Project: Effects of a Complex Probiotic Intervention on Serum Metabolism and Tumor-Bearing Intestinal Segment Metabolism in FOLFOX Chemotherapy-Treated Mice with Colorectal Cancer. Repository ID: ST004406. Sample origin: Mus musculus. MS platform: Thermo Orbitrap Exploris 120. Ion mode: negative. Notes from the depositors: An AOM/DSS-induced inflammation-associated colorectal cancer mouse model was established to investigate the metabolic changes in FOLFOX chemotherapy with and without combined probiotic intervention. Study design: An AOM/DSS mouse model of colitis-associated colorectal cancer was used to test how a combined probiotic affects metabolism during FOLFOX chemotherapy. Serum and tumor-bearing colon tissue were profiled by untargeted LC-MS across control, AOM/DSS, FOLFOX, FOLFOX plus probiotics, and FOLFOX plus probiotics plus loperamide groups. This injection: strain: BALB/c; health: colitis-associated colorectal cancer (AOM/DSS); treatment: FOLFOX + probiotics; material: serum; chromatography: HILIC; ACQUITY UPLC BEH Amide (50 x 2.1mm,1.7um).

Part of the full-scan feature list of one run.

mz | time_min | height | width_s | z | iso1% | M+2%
397.257 | 0.40 | 6.2e6 | 3 | - | - | -
119.975 | 0.40 | 6.1e6 | 7 | - | - | -
773.529 | 0.40 | 5.4e6 | 3 | - | - | -
399.273 | 0.40 | 4.6e6 | 4 | - | - | -
213.185 | 0.40 | 4.0e6 | 3 | - | - | -
223.995 | 0.40 | 3.6e6 | 3 | - | - | -
401.289 | 0.40 | 3.0e6 | 4 | - | - | -
116.035 | 0.40 | 2.6e6 | 2 | - | - | -
151.947 | 0.40 | 2.4e6 | 15 | - | - | -
343.226 | 0.41 | 1.6e8 | 2 | - | - | -
508.253 | 0.41 | 5.4e7 | 2 | - | - | -
199.169 | 0.41 | 2.4e7 | 3 | - | - | -
151.039 | 0.41 | 9.6e6 | 4 | - | - | -
197.154 | 0.41 | 9.6e6 | 3 | - | - | -
177.039 | 0.41 | 4.5e6 | 2 | - | - | -
325.216 | 0.41 | 3.5e6 | 3 | - | - | -
185.154 | 0.41 | 3.0e6 | 2 | - | - | -
319.226 | 0.42 | 4.9e8 | 2 | 1 | 22 | -
295.226 | 0.42 | 4.1e7 | 3 | 1 | 20 | -
317.210 | 0.42 | 3.6e7 | 3 | - | - | -
297.242 | 0.42 | 3.0e7 | 3 | 1 | 19 | -
271.226 | 0.42 | 2.0e7 | 3 | - | - | -
321.242 | 0.42 | 1.6e7 | 2 | - | - | -
254.071 | 0.42 | 1.5e7 | 2 | 2 | 25 | -
299.257 | 0.42 | 1.4e7 | 3 | - | - | -
293.210 | 0.42 | 8.5e6 | 2 | - | - | -
205.034 | 0.42 | 8.1e6 | 3 | - | - | -
171.138 | 0.42 | 6.6e6 | 3 | - | - | -
884.533 | 0.42 | 4.9e6 | 2 | - | - | -
183.138 | 0.42 | 4.8e6 | 3 | - | - | -
163.039 | 0.42 | 3.9e6 | 2 | - | - | -
175.017 | 0.42 | 3.4e6 | 3 | - | - | -
327.289 | 0.42 | 2.2e6 | 3 | - | - | -
129.055 | 0.43 | 4.2e8 | 3 | 1 | 7 | 1
157.122 | 0.43 | 3.9e7 | 2 | - | - | -
267.195 | 0.43 | 1.5e7 | 3 | 1 | 16 | -
269.211 | 0.43 | 1.2e7 | 3 | 1 | 16 | -
335.221 | 0.43 | 7.8e6 | 2 | - | - | -
221.153 | 0.43 | 7.5e6 | 3 | - | - | -
445.188 | 0.43 | 3.8e6 | 8 | - | - | -
335.096 | 0.43 | 2.9e6 | 2 | - | - | -
318.081 | 0.43 | 2.8e6 | 3 | - | - | -
431.209 | 0.44 | 2.5e8 | 3 | 1 | 24 | 3
239.164 | 0.44 | 8.9e7 | 3 | 1 | 15 | -
241.180 | 0.44 | 7.6e7 | 3 | - | - | -
447.132 | 0.44 | 2.5e7 | 2 | 1 | 21 | -
815.527 | 0.44 | 1.5e7 | 2 | 1 | 48 | 28
158.201 | 0.44 | 9.5e6 | 3 | - | - | -
143.107 | 0.44 | 7.5e6 | 3 | - | - | -
247.081 | 0.44 | 6.1e6 | 3 | - | - | -
842.544 | 0.44 | 4.7e6 | 2 | - | - | -
243.195 | 0.44 | 4.0e6 | 3 | - | - | -
557.455 | 0.44 | 3.7e6 | 3 | 1 | 36 | -
620.235 | 0.44 | 3.4e6 | 3 | - | - | -
187.133 | 0.44 | 2.8e6 | 2 | - | - | -
819.551 | 0.44 | 2.7e6 | 3 | 1 | 57 | -
971.656 | 0.44 | 2.2e6 | 2 | - | - | -
115.039 | 0.45 | 5.4e7 | 3 | - | - | -
758.575 | 0.45 | 1.7e7 | 2 | - | - | -
443.172 | 0.45 | 1.1e7 | 5 | 1 | 23 | -
196.027 | 0.45 | 6.9e6 | 3 | - | - | -
793.542 | 0.45 | 6.4e6 | 3 | 1 | 49 | -
767.527 | 0.45 | 4.5e6 | 3 | 1 | 53 | -
791.527 | 0.45 | 4.5e6 | 3 | 1 | 53 | -
780.478 | 0.45 | 3.6e6 | 3 | - | - | -
795.557 | 0.45 | 3.5e6 | 3 | - | - | -
769.542 | 0.45 | 3.2e6 | 3 | 1 | 44 | -
778.480 | 0.45 | 3.1e6 | 3 | - | - | -
154.947 | 0.45 | 2.9e6 | 25 | - | - | -
865.639 | 0.45 | 2.3e6 | 7 | 1 | 57 | -
297.133 | 0.46 | 2.6e7 | 3 | 1 | 18 | 2
213.148 | 0.46 | 1.2e7 | 3 | 1 | 14 | -
202.050 | 0.47 | 1.7e7 | 3 | 1 | 11 | -
357.154 | 0.47 | 6.7e6 | 3 | 1 | 19 | -
379.056 | 0.47 | 4.8e6 | 3 | - | - | -
377.059 | 0.47 | 4.6e6 | 3 | - | - | -
215.164 | 0.47 | 4.1e6 | 3 | 1 | 13 | -
449.148 | 0.47 | 3.0e6 | 5 | - | - | -
781.483 | 0.47 | 2.9e6 | 4 | 1 | 42 | 80
242.048 | 0.47 | 2.8e6 | 4 | - | - | -
313.237 | 0.47 | 2.6e6 | 5 | 1 | 29 | -
838.478 | 0.47 | 2.5e6 | 4 | 1 | 46 | -
269.943 | 0.47 | 2.3e6 | 3 | 1 | 16 | -
267.945 | 0.47 | 2.3e6 | 4 | - | - | -
80.916 | 0.48 | 1.3e8 | 3 | - | - | -
116.043 | 0.48 | 5.0e6 | 5 | 1 | 12 | -
864.508 | 0.48 | 3.1e6 | 4 | 1 | 44 | 92
243.043 | 0.48 | 2.4e6 | 4 | 1 | 10 | -
78.918 | 0.49 | 1.1e8 | 4 | - | - | -
761.578 | 0.49 | 9.5e6 | 7 | 1 | 47 | 20
443.142 | 0.49 | 3.2e6 | 3 | 1 | 22 | 90
253.143 | 0.49 | 3.2e6 | 6 | 1 | 15 | -
423.237 | 0.51 | 1.4e7 | 3 | 1 | 25 | -
359.185 | 0.51 | 5.7e6 | 4 | 1 | 23 | -
210.007 | 0.51 | 3.8e6 | 5 | - | - | -
363.216 | 0.51 | 2.4e6 | 3 | - | - | -
89.024 | 0.52 | 5.8e6 | 3 | - | - | -
122.975 | 0.52 | 4.3e6 | 9 | - | - | -
117.019 | 0.52 | 3.8e6 | 5 | - | - | -
189.003 | 0.52 | 3.6e6 | 3 | - | - | -
